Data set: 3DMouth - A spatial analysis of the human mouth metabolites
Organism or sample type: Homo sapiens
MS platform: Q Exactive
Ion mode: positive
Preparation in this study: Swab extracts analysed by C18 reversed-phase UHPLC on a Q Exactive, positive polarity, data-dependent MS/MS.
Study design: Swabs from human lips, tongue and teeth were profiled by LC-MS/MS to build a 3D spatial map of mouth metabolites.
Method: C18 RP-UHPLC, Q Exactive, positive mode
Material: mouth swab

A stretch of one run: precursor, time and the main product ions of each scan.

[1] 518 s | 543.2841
| m/z (Th) | Relative |
| ----- | ----- |
| 309.279 | 10 |
| 249.079 | 7 |
| 238.080 | 8 |
| 237.079 | 32 |
| 225.043 | 8 |
| 223.063 | 4 |
| 147.102 | 11 |
| 147.047 | 5 |
| 104.079 | 5 |
| 103.076 | 100 |
| 95.017 | 4 |
| 91.058 | 4 |
| 89.060 | 8 |

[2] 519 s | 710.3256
| m/z (Th) | Relative |
| ----- | ----- |
| 373.080 | 13 |
| 357.068 | 11 |
| 356.070 | 33 |
| 355.069 | 90 |
| 310.282 | 21 |
| 309.278 | 100 |
| 303.020 | 7 |
| 286.010 | 11 |
| 285.009 | 46 |
| 268.978 | 9 |
| 147.101 | 16 |
| 103.076 | 57 |
| 91.058 | 43 |
| 89.060 | 10 |

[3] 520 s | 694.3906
| m/z (Th) | Relative |
| ----- | ----- |
| 356.070 | 7 |
| 355.070 | 7 |
| 310.282 | 9 |
| 309.278 | 21 |
| 237.079 | 8 |
| 227.022 | 6 |
| 226.043 | 6 |
| 225.043 | 33 |
| 147.101 | 24 |
| 147.047 | 10 |
| 133.086 | 6 |
| 103.076 | 100 |
| 91.058 | 15 |
| 89.060 | 10 |

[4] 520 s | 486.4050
| m/z (Th) | Relative |
| ----- | ----- |
| 486.405 | 100 |
| 413.323 | 3 |
| 307.268 | 3 |
| 299.067 | 1 |
| 225.046 | 3 |
| 147.103 | 3 |
| 147.049 | 3 |
| 103.076 | 16 |
| 100.076 | 18 |
| 95.017 | 2 |
| 89.061 | 3 |
| 75.100 | 28 |

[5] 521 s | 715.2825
| m/z (Th) | Relative |
| ----- | ----- |
| 715.284 | 100 |
| 359.072 | 3 |
| 299.062 | 3 |
| 225.042 | 3 |
| 147.101 | 10 |
| 147.047 | 6 |
| 145.070 | 2 |
| 133.088 | 4 |
| 104.079 | 3 |
| 103.076 | 51 |
| 95.016 | 5 |
| 91.058 | 5 |
| 89.060 | 8 |
| 87.045 | 2 |

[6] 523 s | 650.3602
| m/z (Th) | Relative |
| ----- | ----- |
| 356.070 | 5 |
| 310.282 | 7 |
| 309.278 | 18 |
| 255.089 | 5 |
| 237.079 | 12 |
| 226.043 | 5 |
| 225.043 | 22 |
| 207.086 | 6 |
| 147.101 | 25 |
| 147.047 | 5 |
| 104.080 | 5 |
| 103.076 | 100 |
| 91.058 | 12 |
| 89.060 | 7 |

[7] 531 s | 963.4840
| m/z (Th) | Relative |
| ----- | ----- |
| 963.479 | 68 |
| 299.061 | 5 |
| 225.042 | 6 |
| 155.072 | 5 |
| 147.101 | 18 |
| 147.047 | 6 |
| 133.086 | 8 |
| 104.079 | 6 |
| 103.076 | 100 |
| 95.017 | 9 |
| 91.058 | 6 |
| 89.060 | 13 |
| 87.045 | 5 |

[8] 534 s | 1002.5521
| m/z (Th) | Relative |
| ----- | ----- |
| 299.061 | 12 |
| 147.101 | 19 |
| 147.047 | 5 |
| 104.080 | 4 |
| 103.076 | 100 |
| 89.060 | 7 |

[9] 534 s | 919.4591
| m/z (Th) | Relative |
| ----- | ----- |
| 919.454 | 56 |
| 270.315 | 8 |
| 225.043 | 5 |
| 155.072 | 4 |
| 147.101 | 22 |
| 147.047 | 7 |
| 133.086 | 7 |
| 104.080 | 6 |
| 103.076 | 100 |
| 95.016 | 8 |
| 91.059 | 5 |
| 89.061 | 11 |
| 87.045 | 4 |

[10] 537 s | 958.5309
| m/z (Th) | Relative |
| ----- | ----- |
| 299.062 | 13 |
| 225.043 | 5 |
| 147.102 | 18 |
| 147.047 | 6 |
| 104.079 | 5 |
| 103.076 | 100 |
| 95.016 | 5 |
| 89.060 | 7 |

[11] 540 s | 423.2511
| m/z (Th) | Relative |
| ----- | ----- |
| 379.216 | 22 |
| 377.219 | 73 |
| 361.204 | 29 |
| 360.212 | 27 |
| 359.209 | 100 |
| 341.198 | 33 |
| 203.024 | 29 |
| 189.006 | 93 |
| 177.008 | 41 |
| 174.990 | 72 |
| 173.011 | 50 |
| 158.995 | 29 |
| 116.985 | 23 |
| 116.972 | 28 |

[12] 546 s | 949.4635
| m/z (Th) | Relative |
| ----- | ----- |
| 949.465 | 99 |
| 167.057 | 4 |
| 147.101 | 20 |
| 147.047 | 7 |
| 133.088 | 6 |
| 104.080 | 7 |
| 103.076 | 100 |
| 95.016 | 7 |
| 91.058 | 4 |
| 89.061 | 13 |
| 87.045 | 5 |

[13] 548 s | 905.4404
| m/z (Th) | Relative |
| ----- | ----- |
| 905.439 | 100 |
| 225.043 | 3 |
| 147.101 | 19 |
| 147.047 | 6 |
| 133.086 | 5 |
| 104.079 | 5 |
| 103.076 | 85 |
| 95.016 | 6 |
| 89.060 | 11 |
| 87.044 | 4 |

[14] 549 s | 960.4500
| m/z (Th) | Relative |
| ----- | ----- |
| 430.089 | 15 |
| 429.088 | 39 |
| 361.026 | 11 |
| 360.028 | 33 |
| 359.028 | 100 |
| 342.996 | 11 |
| 225.042 | 7 |
| 167.055 | 22 |
| 149.045 | 7 |
| 147.101 | 21 |
| 133.086 | 8 |
| 103.076 | 93 |
| 91.058 | 42 |
| 89.060 | 16 |

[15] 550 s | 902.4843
| m/z (Th) | Relative |
| ----- | ----- |
| 301.059 | 7 |
| 300.062 | 8 |
| 299.061 | 10 |
| 167.055 | 14 |
| 149.045 | 5 |
| 147.101 | 22 |
| 147.047 | 9 |
| 133.086 | 5 |
| 104.079 | 10 |
| 103.076 | 100 |
| 95.016 | 4 |
| 89.060 | 10 |
| 87.045 | 4 |

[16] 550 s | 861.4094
| m/z (Th) | Relative |
| ----- | ----- |
| 861.413 | 100 |
| 579.336 | 4 |
| 225.043 | 3 |
| 167.055 | 3 |
| 147.101 | 14 |
| 147.047 | 6 |
| 133.086 | 5 |
| 104.079 | 5 |
| 103.076 | 67 |
| 95.016 | 5 |
| 91.058 | 3 |
| 89.060 | 9 |
| 87.044 | 3 |

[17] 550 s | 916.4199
| m/z (Th) | Relative |
| ----- | ----- |
| 431.087 | 7 |
| 430.089 | 19 |
| 429.088 | 42 |
| 361.026 | 12 |
| 360.028 | 32 |
| 359.028 | 100 |
| 342.996 | 10 |
| 225.042 | 7 |
| 167.055 | 21 |
| 147.101 | 19 |
| 133.086 | 8 |
| 103.076 | 83 |
| 91.058 | 38 |
| 89.060 | 13 |

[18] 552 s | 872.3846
| m/z (Th) | Relative |
| ----- | ----- |
| 431.087 | 7 |
| 430.089 | 20 |
| 429.088 | 46 |
| 361.026 | 10 |
| 360.028 | 31 |
| 359.028 | 100 |
| 342.996 | 10 |
| 225.042 | 6 |
| 167.055 | 22 |
| 147.101 | 17 |
| 133.086 | 7 |
| 103.076 | 73 |
| 91.058 | 37 |
| 89.060 | 11 |

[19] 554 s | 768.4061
| m/z (Th) | Relative |
| ----- | ----- |
| 311.097 | 4 |
| 299.061 | 13 |
| 237.079 | 7 |
| 225.043 | 5 |
| 167.055 | 12 |
| 147.101 | 26 |
| 147.047 | 9 |
| 104.079 | 5 |
| 103.076 | 100 |
| 89.060 | 6 |

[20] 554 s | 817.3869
| m/z (Th) | Relative |
| ----- | ----- |
| 817.387 | 100 |
| 299.061 | 3 |
| 225.042 | 3 |
| 147.101 | 11 |
| 147.047 | 5 |
| 133.086 | 4 |
| 104.079 | 4 |
| 103.076 | 60 |
| 95.016 | 4 |
| 91.058 | 3 |
| 89.060 | 7 |

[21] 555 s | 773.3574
| m/z (Th) | Relative |
| ----- | ----- |
| 773.360 | 100 |
| 491.281 | 4 |
| 225.042 | 2 |
| 167.056 | 2 |
| 147.101 | 10 |
| 147.047 | 5 |
| 133.086 | 3 |
| 104.079 | 3 |
| 103.076 | 45 |
| 95.016 | 3 |
| 91.058 | 3 |
| 89.060 | 5 |
| 87.044 | 2 |

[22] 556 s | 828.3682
| m/z (Th) | Relative |
| ----- | ----- |
| 431.086 | 8 |
| 430.089 | 21 |
| 429.088 | 48 |
| 361.026 | 12 |
| 360.028 | 32 |
| 359.028 | 100 |
| 342.996 | 9 |
| 225.043 | 6 |
| 167.055 | 21 |
| 149.045 | 6 |
| 147.101 | 16 |
| 103.076 | 68 |
| 91.058 | 37 |
| 89.060 | 11 |

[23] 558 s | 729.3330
| m/z (Th) | Relative |
| ----- | ----- |
| 729.333 | 100 |
| 447.257 | 3 |
| 299.061 | 1 |
| 225.043 | 2 |
| 147.101 | 5 |
| 147.047 | 3 |
| 133.086 | 2 |
| 104.079 | 2 |
| 103.076 | 26 |
| 95.016 | 2 |
| 91.058 | 1 |
| 89.060 | 4 |
| 87.045 | 1 |

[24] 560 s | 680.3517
| m/z (Th) | Relative |
| ----- | ----- |
| 311.098 | 8 |
| 299.061 | 9 |
| 255.089 | 4 |
| 237.079 | 11 |
| 225.043 | 5 |
| 207.086 | 8 |
| 181.071 | 5 |
| 167.055 | 10 |
| 147.101 | 31 |
| 104.079 | 5 |
| 103.076 | 100 |

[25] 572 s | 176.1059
| m/z (Th) | Relative |
| ----- | ----- |
| 176.106 | 60 |
| 161.082 | 10 |
| 137.082 | 9 |
| 136.086 | 21 |
| 136.074 | 11 |
| 135.079 | 100 |
| 135.067 | 17 |
| 134.071 | 58 |
| 122.072 | 9 |
| 108.068 | 10 |
| 95.061 | 24 |
| 94.053 | 18 |
| 93.045 | 10 |
| 82.053 | 32 |

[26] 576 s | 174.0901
| m/z (Th) | Relative |
| ----- | ----- |
| 174.090 | 76 |
| 148.087 | 9 |
| 135.079 | 100 |
| 134.071 | 58 |
| 133.063 | 41 |
| 132.056 | 8 |
| 128.143 | 30 |
| 108.068 | 8 |
| 107.061 | 8 |
| 95.061 | 12 |
| 94.053 | 15 |
| 93.045 | 14 |
| 92.037 | 52 |
| 82.053 | 27 |

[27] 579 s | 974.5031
| m/z (Th) | Relative |
| ----- | ----- |
| 299.061 | 10 |
| 239.095 | 18 |
| 225.043 | 4 |
| 191.073 | 5 |
| 167.055 | 8 |
| 147.101 | 24 |
| 147.047 | 9 |
| 133.086 | 5 |
| 104.079 | 5 |
| 103.076 | 100 |
| 95.016 | 5 |
| 91.058 | 6 |
| 89.060 | 10 |
| 87.045 | 5 |

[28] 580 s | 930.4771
| m/z (Th) | Relative |
| ----- | ----- |
| 299.061 | 10 |
| 239.095 | 15 |
| 225.042 | 5 |
| 191.073 | 4 |
| 167.055 | 9 |
| 147.101 | 21 |
| 147.047 | 10 |
| 133.086 | 4 |
| 104.079 | 5 |
| 103.076 | 100 |
| 95.016 | 5 |
| 91.058 | 6 |
| 89.060 | 9 |

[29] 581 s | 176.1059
| m/z (Th) | Relative |
| ----- | ----- |
| 176.106 | 67 |
| 161.082 | 9 |
| 153.089 | 7 |
| 136.086 | 11 |
| 136.074 | 4 |
| 135.079 | 100 |
| 134.071 | 52 |
| 122.071 | 6 |
| 120.056 | 7 |
| 108.068 | 10 |
| 95.061 | 23 |
| 94.053 | 17 |
| 93.045 | 8 |
| 82.053 | 36 |

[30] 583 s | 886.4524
| m/z (Th) | Relative |
| ----- | ----- |
| 299.061 | 11 |
| 239.095 | 15 |
| 237.079 | 5 |
| 225.043 | 4 |
| 191.073 | 5 |
| 167.055 | 7 |
| 147.101 | 23 |
| 147.047 | 11 |
| 104.079 | 5 |
| 103.076 | 100 |
| 95.016 | 5 |
| 91.058 | 5 |
| 89.060 | 6 |

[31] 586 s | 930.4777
| m/z (Th) | Relative |
| ----- | ----- |
| 299.061 | 8 |
| 239.095 | 17 |
| 225.042 | 5 |
| 167.055 | 7 |
| 147.101 | 20 |
| 147.047 | 10 |
| 133.086 | 6 |
| 104.079 | 5 |
| 103.076 | 100 |
| 95.016 | 6 |
| 91.058 | 7 |
| 89.060 | 12 |

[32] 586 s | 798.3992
| m/z (Th) | Relative |
| ----- | ----- |
| 299.061 | 10 |
| 239.095 | 10 |
| 237.079 | 7 |
| 225.042 | 4 |
| 207.087 | 5 |
| 167.055 | 6 |
| 147.101 | 23 |
| 147.047 | 4 |
| 104.080 | 5 |
| 103.076 | 100 |
| 91.058 | 4 |
| 89.060 | 5 |

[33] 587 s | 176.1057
| m/z (Th) | Relative |
| ----- | ----- |
| 176.106 | 57 |
| 161.082 | 9 |
| 153.090 | 7 |
| 137.082 | 6 |
| 136.086 | 14 |
| 136.074 | 6 |
| 135.079 | 100 |
| 134.071 | 60 |
| 120.056 | 6 |
| 108.068 | 10 |
| 95.061 | 22 |
| 94.053 | 22 |
| 93.045 | 9 |
| 82.053 | 31 |

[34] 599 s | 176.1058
| m/z (Th) | Relative |
| ----- | ----- |
| 176.106 | 63 |
| 161.082 | 8 |
| 153.090 | 7 |
| 136.086 | 10 |
| 135.079 | 100 |
| 134.071 | 52 |
| 122.071 | 4 |
| 120.056 | 6 |
| 108.068 | 9 |
| 95.061 | 19 |
| 94.053 | 17 |
| 93.045 | 7 |
| 82.053 | 33 |

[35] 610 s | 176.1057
| m/z (Th) | Relative |
| ----- | ----- |
| 176.106 | 62 |
| 161.082 | 9 |
| 153.090 | 7 |
| 137.082 | 5 |
| 136.086 | 13 |
| 136.074 | 6 |
| 135.079 | 100 |
| 134.071 | 52 |
| 120.056 | 6 |
| 108.068 | 9 |
| 95.061 | 21 |
| 94.053 | 17 |
| 93.045 | 8 |
| 82.053 | 31 |

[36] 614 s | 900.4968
| m/z (Th) | Relative |
| ----- | ----- |
| 299.063 | 6 |
| 225.042 | 6 |
| 147.101 | 21 |
| 147.047 | 8 |
| 133.086 | 5 |
| 104.079 | 5 |
| 103.076 | 100 |
| 95.016 | 6 |
| 91.058 | 5 |
| 89.060 | 11 |
| 87.045 | 5 |

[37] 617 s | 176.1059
| m/z (Th) | Relative |
| ----- | ----- |
| 176.106 | 59 |
| 161.082 | 8 |
| 153.090 | 7 |
| 136.086 | 13 |
| 136.074 | 7 |
| 135.079 | 100 |
| 134.071 | 57 |
| 122.071 | 6 |
| 120.056 | 6 |
| 108.069 | 10 |
| 95.061 | 23 |
| 94.053 | 20 |
| 93.045 | 9 |
| 82.053 | 32 |

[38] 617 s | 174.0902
| m/z (Th) | Relative |
| ----- | ----- |
| 174.090 | 82 |
| 148.087 | 11 |
| 135.079 | 100 |
| 134.071 | 66 |
| 133.064 | 42 |
| 132.056 | 9 |
| 128.143 | 30 |
| 108.068 | 10 |
| 107.061 | 9 |
| 95.061 | 17 |
| 94.053 | 19 |
| 93.045 | 15 |
| 92.037 | 50 |
| 82.053 | 29 |

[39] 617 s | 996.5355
| m/z (Th) | Relative |
| ----- | ----- |
| 225.043 | 5 |
| 147.101 | 20 |
| 147.047 | 6 |
| 133.086 | 5 |
| 104.080 | 4 |
| 103.076 | 100 |
| 95.017 | 5 |
| 89.060 | 10 |

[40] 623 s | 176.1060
| m/z (Th) | Relative |
| ----- | ----- |
| 176.106 | 62 |
| 161.082 | 8 |
| 153.090 | 8 |
| 136.086 | 12 |
| 136.074 | 7 |
| 135.079 | 100 |
| 134.071 | 50 |
| 122.071 | 5 |
| 120.056 | 6 |
| 108.068 | 9 |
| 95.061 | 20 |
| 94.053 | 17 |
| 93.045 | 8 |
| 82.053 | 33 |

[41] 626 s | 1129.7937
| m/z (Th) | Relative |
| ----- | ----- |
| 1129.794 | 66 |
| 269.249 | 5 |
| 255.233 | 6 |
| 225.044 | 4 |
| 147.102 | 18 |
| 147.048 | 5 |
| 104.079 | 5 |
| 103.076 | 100 |
| 95.017 | 7 |
| 91.058 | 5 |
| 89.060 | 11 |

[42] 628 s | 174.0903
| m/z (Th) | Relative |
| ----- | ----- |
| 174.090 | 81 |
| 153.089 | 7 |
| 148.087 | 8 |
| 135.079 | 100 |
| 134.071 | 55 |
| 133.063 | 38 |
| 132.056 | 7 |
| 128.143 | 25 |
| 108.068 | 8 |
| 95.061 | 12 |
| 94.053 | 14 |
| 93.045 | 12 |
| 92.037 | 46 |
| 82.053 | 24 |

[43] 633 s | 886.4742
| m/z (Th) | Relative |
| ----- | ----- |
| 299.061 | 5 |
| 225.043 | 5 |
| 147.101 | 20 |
| 147.048 | 7 |
| 133.086 | 6 |
| 104.079 | 6 |
| 103.076 | 100 |
| 95.016 | 6 |
| 89.060 | 11 |
| 87.045 | 5 |

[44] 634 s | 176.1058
| m/z (Th) | Relative |
| ----- | ----- |
| 176.106 | 62 |
| 161.082 | 9 |
| 137.082 | 7 |
| 136.086 | 17 |
| 136.074 | 9 |
| 135.079 | 100 |
| 135.067 | 13 |
| 134.071 | 57 |
| 120.056 | 7 |
| 108.069 | 9 |
| 95.061 | 25 |
| 94.053 | 19 |
| 93.045 | 9 |
| 82.053 | 32 |

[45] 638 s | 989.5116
| m/z (Th) | Relative |
| ----- | ----- |
| 299.065 | 5 |
| 225.043 | 6 |
| 147.101 | 21 |
| 147.047 | 8 |
| 133.087 | 7 |
| 104.080 | 5 |
| 103.076 | 100 |
| 95.017 | 6 |
| 91.058 | 6 |
| 89.060 | 12 |
| 87.045 | 5 |

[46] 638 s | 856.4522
| m/z (Th) | Relative |
| ----- | ----- |
| 299.067 | 5 |
| 225.046 | 5 |
| 147.102 | 20 |
| 147.047 | 9 |
| 133.086 | 7 |
| 104.080 | 5 |
| 103.076 | 100 |
| 95.017 | 8 |
| 91.058 | 6 |
| 89.060 | 11 |

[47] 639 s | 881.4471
| m/z (Th) | Relative |
| ----- | ----- |
| 299.062 | 5 |
| 225.043 | 7 |
| 147.101 | 20 |
| 147.047 | 7 |
| 133.086 | 5 |
| 104.079 | 6 |
| 103.076 | 100 |
| 95.016 | 8 |
| 91.058 | 6 |
| 89.060 | 11 |

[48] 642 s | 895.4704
| m/z (Th) | Relative |
| ----- | ----- |
| 299.062 | 4 |
| 225.047 | 8 |
| 147.101 | 22 |
| 147.049 | 9 |
| 133.086 | 6 |
| 104.079 | 6 |
| 103.076 | 100 |
| 95.016 | 9 |
| 91.058 | 6 |
| 89.061 | 15 |
| 87.045 | 5 |

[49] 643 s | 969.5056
| m/z (Th) | Relative |
| ----- | ----- |
| 299.062 | 5 |
| 225.043 | 7 |
| 147.101 | 18 |
| 147.047 | 7 |
| 133.087 | 5 |
| 104.079 | 5 |
| 103.076 | 100 |
| 95.017 | 5 |
| 91.058 | 5 |
| 89.060 | 11 |

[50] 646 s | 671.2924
| m/z (Th) | Relative |
| ----- | ----- |
| 671.288 | 100 |
| 301.216 | 7 |
| 301.184 | 2 |
| 283.268 | 12 |
| 270.319 | 2 |
| 256.303 | 3 |
| 255.231 | 12 |
| 202.139 | 2 |
| 200.240 | 2 |
| 158.966 | 3 |
| 103.076 | 13 |
| 94.016 | 2 |
| 90.978 | 7 |
| 89.061 | 2 |

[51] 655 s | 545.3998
| m/z (Th) | Relative |
| ----- | ----- |
| 271.318 | 8 |
| 270.315 | 37 |
| 201.241 | 14 |
| 200.237 | 100 |

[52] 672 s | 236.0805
| m/z (Th) | Relative |
| ----- | ----- |
| 236.080 | 46 |
| 231.933 | 18 |
| 214.926 | 8 |
| 214.086 | 13 |
| 213.922 | 100 |
| 203.941 | 18 |
| 201.922 | 21 |
| 183.912 | 16 |
| 181.065 | 8 |
| 173.081 | 12 |
| 169.933 | 28 |
| 163.028 | 14 |
| 155.070 | 40 |
| 113.965 | 8 |

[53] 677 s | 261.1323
| m/z (Th) | Relative |
| ----- | ----- |
| 261.132 | 37 |
| 256.891 | 14 |
| 255.923 | 14 |
| 237.908 | 44 |
| 226.898 | 11 |
| 224.901 | 12 |
| 173.081 | 27 |
| 156.076 | 12 |
| 155.070 | 100 |
| 149.023 | 18 |
| 114.093 | 13 |
| 113.965 | 13 |
| 111.044 | 21 |
| 84.961 | 11 |

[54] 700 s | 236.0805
| m/z (Th) | Relative |
| ----- | ----- |
| 236.080 | 19 |
| 231.933 | 17 |
| 219.933 | 8 |
| 214.923 | 10 |
| 214.089 | 6 |
| 213.922 | 100 |
| 203.938 | 20 |
| 201.923 | 18 |
| 185.930 | 5 |
| 183.915 | 17 |
| 173.083 | 7 |
| 169.933 | 29 |
| 163.030 | 6 |
| 155.070 | 16 |

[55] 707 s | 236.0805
| m/z (Th) | Relative |
| ----- | ----- |
| 236.080 | 16 |
| 231.933 | 17 |
| 219.933 | 9 |
| 214.923 | 8 |
| 214.089 | 5 |
| 213.922 | 100 |
| 203.938 | 17 |
| 201.922 | 19 |
| 185.928 | 7 |
| 183.912 | 18 |
| 173.081 | 9 |
| 169.933 | 24 |
| 163.028 | 8 |
| 155.070 | 16 |

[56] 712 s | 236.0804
| m/z (Th) | Relative |
| ----- | ----- |
| 236.084 | 22 |
| 231.937 | 17 |
| 219.937 | 6 |
| 214.922 | 8 |
| 213.922 | 100 |
| 203.941 | 15 |
| 201.922 | 19 |
| 193.100 | 5 |
| 183.912 | 19 |
| 173.083 | 5 |
| 169.933 | 30 |
| 163.030 | 7 |
| 155.070 | 17 |
| 111.046 | 5 |

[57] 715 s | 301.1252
| m/z (Th) | Relative |
| ----- | ----- |
| 301.125 | 100 |
| 283.875 | 5 |
| 277.866 | 5 |
| 267.898 | 6 |
| 256.855 | 4 |
| 254.853 | 18 |
| 251.887 | 12 |
| 236.879 | 6 |
| 224.901 | 5 |
| 213.909 | 5 |
| 206.889 | 5 |
| 87.111 | 4 |
| 84.961 | 5 |
| 78.958 | 4 |

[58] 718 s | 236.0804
| m/z (Th) | Relative |
| ----- | ----- |
| 236.080 | 23 |
| 231.933 | 14 |
| 219.933 | 7 |
| 214.926 | 7 |
| 213.923 | 100 |
| 203.938 | 17 |
| 201.923 | 17 |
| 185.930 | 6 |
| 183.912 | 16 |
| 173.083 | 10 |
| 169.933 | 27 |
| 163.027 | 7 |
| 155.070 | 23 |
| 111.045 | 6 |
